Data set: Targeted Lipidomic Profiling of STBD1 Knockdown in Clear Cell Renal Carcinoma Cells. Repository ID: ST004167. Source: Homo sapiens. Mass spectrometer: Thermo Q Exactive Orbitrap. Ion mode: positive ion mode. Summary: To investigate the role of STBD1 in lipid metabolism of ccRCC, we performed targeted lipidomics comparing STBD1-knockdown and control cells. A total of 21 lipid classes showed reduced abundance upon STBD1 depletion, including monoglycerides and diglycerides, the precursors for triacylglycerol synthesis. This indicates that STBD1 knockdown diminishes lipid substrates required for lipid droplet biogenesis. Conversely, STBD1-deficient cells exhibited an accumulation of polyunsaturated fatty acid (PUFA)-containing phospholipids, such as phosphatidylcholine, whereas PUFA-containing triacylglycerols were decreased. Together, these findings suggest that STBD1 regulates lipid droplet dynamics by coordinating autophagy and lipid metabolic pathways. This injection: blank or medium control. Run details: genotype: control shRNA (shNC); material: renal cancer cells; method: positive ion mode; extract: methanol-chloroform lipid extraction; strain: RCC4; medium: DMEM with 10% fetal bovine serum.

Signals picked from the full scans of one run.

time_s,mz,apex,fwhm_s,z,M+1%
332,697.6583,4.5e4,6,-,-
332,438.1973,3.8e4,10,-,-
332,254.2478,3.5e4,8,-,-
332,414.8683,3.2e4,140,-,-
332,303.3049,3.2e4,6,-,-
332,488.3948,3.1e4,8,-,-
332,340.3575,3.1e4,10,-,-
332,1071.7920,2.9e4,11,2,118
332,849.5071,2.8e4,13,1,64
332,584.4743,2.7e4,71,-,-
332,376.2978,2.6e4,8,-,-
332,253.1798,2.5e4,15,-,-
332,538.3873,2.4e4,8,-,-
332,408.8516,2.3e4,13,-,-
332,357.2273,2.1e4,11,-,-
332,502.3746,2.0e4,13,-,-
332,380.3373,2.0e4,13,-,-
332,279.1955,2.0e4,11,-,-
332,328.3215,1.9e4,13,-,-
332,212.2009,1.7e4,8,-,-
334,406.3295,3.9e5,82,-,-
334,226.9515,1.9e5,18,-,-
334,422.2938,1.9e5,8,1,28
334,340.3211,1.0e5,8,1,23
334,282.2792,9.7e4,14,1,21
334,220.9346,9.2e4,13,-,-
334,278.8933,8.7e4,44,-,-
334,216.9228,7.1e4,77,-,-
334,424.8973,6.6e4,23,-,-
334,411.3834,6.3e4,8,-,-
334,679.4356,5.0e4,10,1,62
334,350.8926,4.8e4,14,-,-
334,295.9567,4.6e4,11,-,-
334,490.2819,4.4e4,6,-,-
334,759.6289,3.7e4,6,-,-
334,377.3265,2.9e4,42,-,-
334,483.4092,2.7e4,48,-,-
334,889.5000,2.5e4,16,-,-
334,439.3827,2.5e4,61,-,-
334,268.2635,2.5e4,6,-,-
334,226.2164,2.4e4,11,-,-
334,772.5498,2.3e4,21,-,-
334,211.1693,2.2e4,11,-,-
334,376.3187,2.2e4,8,-,-
334,392.3136,2.1e4,11,-,-
334,432.2997,2.0e4,6,-,-
334,421.3528,1.9e4,13,-,-
334,469.3928,1.9e4,16,-,-
334,362.8657,1.8e4,14,-,-
334,363.3107,1.8e4,38,-,-
334,330.2641,1.8e4,30,-,-
334,344.2282,1.8e4,34,-,-
335,586.4689,3.1e5,8,1,45
335,288.9220,3.1e5,19,-,-
335,356.9096,4.4e4,18,-,-
335,492.8848,3.9e4,11,-,-
335,800.5803,3.5e4,19,-,-
335,418.8804,3.1e4,16,-,-
335,306.8948,3.1e4,13,-,-
335,272.9444,2.6e4,13,-,-
335,282.9051,2.5e4,11,-,-
335,336.3262,2.3e4,13,-,-
335,305.9123,2.2e4,16,-,-
335,419.3160,2.1e4,13,-,-
335,576.4189,2.1e4,13,-,-
335,399.3475,2.0e4,11,-,-
335,454.4621,2.0e4,8,-,-
335,664.4584,2.0e4,96,-,-
335,385.3505,1.9e4,18,-,-
335,356.3524,1.9e4,14,-,-
335,334.9147,1.7e4,11,-,-
335,550.8434,1.7e4,14,-,-
337,528.4994,3.9e5,8,1,35
337,798.5643,4.1e4,8,1,53
337,266.1729,3.4e4,11,-,-
337,774.5646,3.1e4,13,1,59
337,454.4987,3.0e4,6,-,-
337,587.3927,2.6e4,10,-,-
337,488.3014,2.1e4,6,-,-
337,628.4998,2.0e4,83,-,-
337,824.5805,2.0e4,11,-,-
337,796.5491,1.9e4,11,-,-
337,816.5759,1.7e4,13,-,-
337,344.3161,1.7e4,13,-,-
337,352.3211,1.6e4,15,-,-
338,508.4582,3.8e4,8,1,45
338,428.3854,3.0e4,10,-,-
338,822.5641,2.7e4,10,-,-
338,502.3173,2.4e4,13,-,-
338,552.4242,2.1e4,6,-,-
340,366.3233,5.2e4,7,-,-
340,473.2655,2.6e4,8,-,-
340,539.5328,1.8e4,7,-,-
342,739.8887,2.4e4,12,3,99
343,441.2982,2.7e4,39,-,-
343,535.5183,2.6e4,7,-,-
345,469.5099,5.5e4,10,1,33
345,673.5290,2.5e4,13,1,30
345,464.4318,2.2e4,8,-,-
347,557.5626,4.4e4,8,1,39
347,650.4768,2.3e4,12,1,30
348,550.4815,5.3e4,8,1,34
350,955.5708,3.5e5,8,1,58
350,939.5968,3.0e5,8,1,60
350,934.6416,2.7e5,8,1,58
350,528.4994,1.7e5,8,1,38
352,506.4551,1.4e5,8,1,28
352,453.1681,3.3e4,44,-,-
353,484.4369,2.6e4,7,-,-
356,560.5387,2.0e4,8,-,-
358,340.3578,7.3e4,8,1,23
360,629.6200,5.2e4,10,1,45
363,675.4236,3.8e5,7,1,40
363,653.4418,3.2e5,8,1,45
363,691.3976,2.5e5,7,1,42
363,754.5624,1.9e5,7,1,54
363,740.5466,1.9e5,7,1,50
363,519.3686,1.8e5,8,1,36
363,711.4949,1.5e5,7,-,-
363,697.4792,1.2e5,7,-,-
363,506.4549,9.8e4,8,-,-
363,712.5150,8.2e4,8,1,54
363,698.5035,8.1e4,8,1,50
363,501.3583,7.4e4,8,1,41
363,726.5314,7.1e4,8,1,57
363,385.2947,6.8e4,10,1,22
363,684.4838,6.7e4,8,1,50
363,547.5204,4.0e4,8,1,34
363,587.5128,2.6e4,7,-,-
363,586.5413,2.4e4,8,-,-
363,566.4551,2.2e4,15,-,-
365,337.3465,6.3e4,11,-,-
365,422.3035,3.2e4,61,1,32
366,792.5759,2.3e4,23,-,-
368,822.4831,5.6e4,8,1,57
368,801.5522,2.3e4,6,-,-
369,585.5939,1.4e5,10,1,42
371,517.3454,8.5e4,8,1,37
371,618.4658,8.0e4,7,1,42
371,475.2986,5.2e4,7,1,26
371,604.4501,4.5e4,7,-,-
371,539.3271,4.2e4,7,-,-
374,468.4784,1.7e5,8,1,32
374,776.5809,1.0e5,12,1,50
374,454.4989,7.9e4,8,1,33
374,644.5838,2.0e4,12,1,44
379,802.5963,3.5e4,26,1,59
379,774.5659,3.1e4,30,-,-
379,997.5814,2.2e4,7,-,-
381,611.6098,3.3e4,8,1,37
383,600.5572,9.2e4,10,1,38
383,622.5389,3.4e4,10,-,-
384,479.5308,2.4e4,8,-,-
386,800.5808,3.9e4,26,-,-
388,368.3889,2.7e5,8,1,27
388,614.4845,6.0e4,20,-,-
388,218.9195,3.3e4,11,-,-
388,276.1959,3.0e4,38,-,-
389,413.2665,1.1e5,129,1,25
389,294.9518,9.5e4,147,-,-
389,229.1434,4.3e4,35,-,-
389,420.8849,3.9e4,10,-,-
389,352.8976,3.5e4,147,-,-
389,313.2374,3.4e4,135,-,-
389,346.8803,3.2e4,11,-,-
389,271.1902,3.1e4,13,-,-
389,239.1639,2.9e4,13,-,-
389,314.2769,2.8e4,13,-,-
389,623.5039,2.8e4,10,-,-
389,702.5074,2.8e4,15,-,-
389,219.2102,2.7e4,13,-,-
389,255.1587,2.7e4,11,-,-
389,220.1695,2.6e4,13,-,-
389,298.2738,2.6e4,13,-,-
389,211.1690,2.5e4,11,-,-
389,235.1689,2.5e4,12,-,-
389,839.4813,2.4e4,18,-,-
389,356.3522,2.2e4,10,-,-
389,488.8730,2.2e4,15,-,-
389,380.3370,2.1e4,13,-,-
389,392.2873,2.0e4,11,-,-
391,519.3681,2.8e5,8,1,36
391,385.2941,1.1e5,6,-,-
391,696.4828,9.0e4,6,-,-
391,533.3476,7.7e4,6,-,-
391,298.2457,5.7e4,10,-,-
391,302.3050,5.6e4,11,-,-
391,285.2422,4.8e4,12,-,-
391,752.5224,4.4e4,11,-,-
391,228.2320,4.2e4,10,-,-
391,369.2635,3.7e4,11,-,-
391,281.2472,3.7e4,12,-,-
391,299.2215,3.6e4,13,-,-
391,486.8671,3.5e4,11,-,-
391,502.3166,3.4e4,10,-,-
391,399.3469,2.9e4,11,-,-
391,644.4952,2.8e4,16,-,-
391,371.2423,2.7e4,12,-,-
391,306.8519,2.5e4,13,-,-
391,536.1654,2.5e4,11,-,-
